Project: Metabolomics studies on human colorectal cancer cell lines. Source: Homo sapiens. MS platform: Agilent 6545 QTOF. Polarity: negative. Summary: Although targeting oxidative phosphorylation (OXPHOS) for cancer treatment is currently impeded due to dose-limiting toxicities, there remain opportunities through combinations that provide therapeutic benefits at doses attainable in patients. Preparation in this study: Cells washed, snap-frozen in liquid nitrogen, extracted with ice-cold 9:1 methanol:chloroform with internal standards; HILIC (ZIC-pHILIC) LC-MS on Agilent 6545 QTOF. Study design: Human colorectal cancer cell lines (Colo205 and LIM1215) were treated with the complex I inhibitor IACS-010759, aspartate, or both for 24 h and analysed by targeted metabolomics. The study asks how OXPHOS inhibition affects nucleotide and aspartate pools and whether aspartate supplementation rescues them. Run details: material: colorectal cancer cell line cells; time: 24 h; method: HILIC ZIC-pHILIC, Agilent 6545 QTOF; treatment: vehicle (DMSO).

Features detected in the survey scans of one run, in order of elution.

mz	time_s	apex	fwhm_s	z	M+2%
228.934	1353	2.3e3	5	-	-
242.981	1353	2.1e3	17	-	-
92.996	1354	2.2e3	13	-	-
233.943	1355	5.3e3	47	-	-
115.920	1356	7.0e3	205	-	-
435.105	1356	2.9e3	13	-	-
197.975	1357	2.5e3	144	-	-
188.981	1358	7.3e3	185	-	-
444.996	1358	2.5e3	14	-	-
255.234	1358	2.5e3	11	-	-
138.955	1358	2.2e3	3	-	-
210.972	1359	5.1e3	143	-	-
293.912	1359	2.3e3	22	-	-
325.184	1360	2.3e3	76	-	-
326.030	1361	4.4e3	49	-	-
139.014	1361	2.4e3	5	-	-
416.089	1362	4.4e3	153	-	-
188.998	1362	3.8e3	111	-	-
258.940	1363	4.6e3	75	-	-
828.990	1363	3.0e3	920	-	-
89.000	1363	2.3e3	100	-	-
135.971	1364	3.3e3	140	-	-
326.051	1364	2.3e3	66	-	-
288.970	1364	6.7e3	133	1	-
494.994	1364	2.6e3	6	-	-
430.973	1364	2.4e3	103	-	-
352.098	1365	7.4e3	45	-	-
156.959	1365	5.1e3	7	-	-
310.876	1365	3.1e3	78	-	-
120.053	1367	5.1e3	42	-	-
189.032	1367	3.5e3	60	-	-
293.913	1367	2.4e3	5	-	-
234.922	1368	7.3e3	11	-	-
188.939	1370	4.5e3	112	-	-
259.920	1370	2.1e3	5	-	-
287.953	1370	4.1e3	98	-	-
138.943	1370	3.3e3	11	-	-
294.899	1371	4.0e3	97	-	-
418.098	1372	3.4e3	22	-	-
257.930	1372	2.5e3	6	-	-
416.112	1372	2.1e3	16	-	-
366.926	1372	3.5e3	103	-	-
223.170	1372	2.9e3	124	-	-
214.931	1372	2.5e3	103	-	-
188.955	1372	2.5e3	62	-	-
257.925	1372	2.5e3	19	-	-
238.979	1373	4.2e3	120	-	-
281.002	1373	2.4e3	61	-	-
331.001	1373	2.3e3	16	-	-
494.993	1373	2.3e3	16	-	-
435.104	1374	2.7e3	7	-	-
310.922	1374	5.0e3	10	-	-
306.076	1374	3.2e3	202	-	-
293.176	1374	2.7e3	143	-	-
242.980	1374	2.5e3	19	-	-
444.996	1374	2.2e3	6	-	-
311.168	1376	2.3e3	106	-	-
132.923	1376	3.9e3	88	-	-
270.939	1376	3.0e3	74	-	-
289.950	1376	2.4e3	61	-	-
310.902	1377	9.9e3	122	-	-
122.967	1377	4.8e3	147	-	-
234.940	1377	3.7e3	7	-	-
154.077	1377	2.4e3	50	-	-
366.928	1378	3.6e3	6	-	-
581.958	1378	2.2e3	116	-	-
444.993	1379	2.6e3	3	-	-
313.930	1380	9.0e3	133	-	-
130.993	1380	3.5e3	148	-	-
373.083	1381	2.7e3	137	-	-
257.930	1381	2.3e3	8	-	-
326.052	1382	2.5e3	5	-	-
336.919	1382	2.2e3	47	-	-
337.925	1382	2.2e3	3	-	-
391.907	1382	4.7e3	104	-	-
78.977	1383	2.9e3	18	-	-
132.937	1383	2.1e3	96	-	-
312.899	1383	2.1e3	87	-	-
61.989	1384	8.2e3	124	-	-
233.942	1384	5.6e3	85	-	-
144.045	1385	4.4e3	113	-	-
310.922	1385	4.8e3	9	-	-
128.021	1385	3.8e3	153	-	-
394.998	1385	2.5e3	14	-	-
267.160	1385	2.4e3	81	-	-
238.997	1385	2.2e3	57	-	-
228.950	1385	2.2e3	56	-	-
155.962	1386	6.6e3	162	-	-
242.979	1386	2.8e3	127	-	-
139.000	1387	2.5e3	6	-	-
391.930	1387	2.3e3	53	-	-
352.098	1387	5.9e3	16	-	-
603.987	1388	2.4e3	17	-	-
197.975	1388	2.1e3	15	-	-
313.951	1389	4.7e3	134	-	-
197.958	1389	4.7e3	246	-	-
435.106	1391	2.6e3	9	-	-
139.013	1391	2.4e3	40	-	-
311.901	1392	2.7e3	90	-	-
337.925	1393	2.1e3	11	-	-
210.990	1393	3.0e3	143	-	-
430.973	1394	2.2e3	36	-	-
444.995	1397	2.3e3	3	-	-
370.870	1397	3.0e3	5	-	-
188.035	1399	4.2e3	185	-	-
237.142	1399	5.1e3	122	-	-
188.052	1399	2.4e3	104	-	-
88.988	1400	4.7e3	91	-	-
292.911	1401	9.2e3	68	-	-
258.940	1401	5.2e3	45	-	-
330.979	1401	4.0e3	62	-	-
137.936	1403	4.0e3	95	-	-
418.099	1403	3.4e3	7	-	-
293.911	1403	2.3e3	80	-	-
234.940	1403	4.4e3	5	-	-
100.946	1403	2.1e3	22	-	-
235.007	1403	2.1e3	54	-	-
214.914	1404	4.4e3	124	-	-
257.924	1404	2.7e3	20	-	-
156.946	1405	9.8e3	122	-	-
120.053	1405	5.2e3	6	-	-
326.032	1405	4.6e3	38	-	-
326.053	1405	2.7e3	11	-	-
197.975	1405	2.1e3	65	-	-
603.988	1405	2.1e3	8	-	-
293.891	1407	4.6e3	96	-	-
228.931	1407	2.9e3	105	-	-
310.922	1408	5.0e3	14	-	-
156.959	1409	5.8e3	4	-	-
352.097	1409	5.3e3	32	-	-
257.925	1409	2.7e3	62	-	-
198.971	1410	7.4e3	153	-	-
370.869	1410	3.4e3	53	1	-
245.918	1410	2.1e3	91	-	-
234.923	1411	7.8e3	56	-	-
416.111	1411	2.5e3	22	-	-
189.032	1412	3.3e3	40	-	-
391.930	1412	2.3e3	6	-	-
325.537	1412	2.5e3	5	-	-
435.106	1413	2.7e3	21	-	-
133.014	1413	2.5e3	57	-	-
394.998	1414	2.5e3	19	-	-
137.951	1414	2.3e3	96	-	-
336.898	1415	4.7e3	177	-	-
78.977	1415	3.4e3	33	-	-
310.876	1415	2.2e3	20	-	-
326.033	1417	3.6e3	22	-	-
274.901	1417	3.1e3	3	-	-
128.035	1417	2.6e3	115	-	-
259.921	1421	2.4e3	120	-	-
178.910	1422	2.8e3	76	-	-
233.039	1422	2.1e3	26	-	-
178.893	1422	2.2e3	6	-	-
100.934	1425	4.2e3	189	-	-
78.978	1425	3.0e3	5	-	-
178.906	1426	3.0e3	4	-	-
120.053	1427	5.1e3	66	-	-
156.946	1428	7.8e3	27	-	-
139.013	1428	2.3e3	23	-	-
336.918	1429	2.2e3	7	-	-
418.099	1430	3.1e3	11	-	-
603.987	1433	2.3e3	7	-	-
258.939	1433	5.1e3	13	-	-
351.861	1434	4.6e3	53	-	-
310.923	1434	4.0e3	14	-	-
174.971	1435	6.4e3	5	-	-
435.106	1435	2.8e3	22	-	-
273.903	1439	8.3e3	22	-	-
234.926	1439	5.3e3	7	-	-
352.859	1439	4.3e3	48	-	-
274.901	1440	6.2e3	4	-	-
118.941	1440	3.0e3	5	-	-
258.940	1441	4.8e3	70	-	-
159.892	1443	9.0e3	61	-	-
156.959	1443	4.4e3	7	-	-
352.881	1445	2.3e3	17	-	-
350.881	1447	6.9e3	55	1	-
178.910	1447	3.7e3	47	-	-
310.922	1447	3.6e3	5	-	-
302.928	1447	2.7e3	77	-	-
428.838	1449	3.6e3	51	-	-
197.906	1449	3.2e3	39	-	-
178.894	1450	3.8e3	40	-	-
189.033	1450	2.9e3	5	-	-
430.835	1450	2.1e3	41	-	-
117.942	1451	8.4e3	54	-	-
435.106	1451	2.7e3	5	-	-
336.921	1451	2.1e3	20	-	-
270.888	1451	4.7e3	53	-	-
234.926	1451	4.7e3	4	-	-
177.912	1451	4.6e3	61	-	-
156.947	1453	6.9e3	25	-	-
1115.907	1453	5.9e3	99	-	-
177.896	1453	9.1e3	64	-	-
199.954	1453	2.4e3	185	-	-
118.929	1454	5.0e3	51	-	-
189.031	1454	2.2e3	5	-	-
159.908	1455	4.9e3	63	-	-
428.842	1456	2.7e3	5	-	-
1116.908	1456	2.7e3	92	-	-
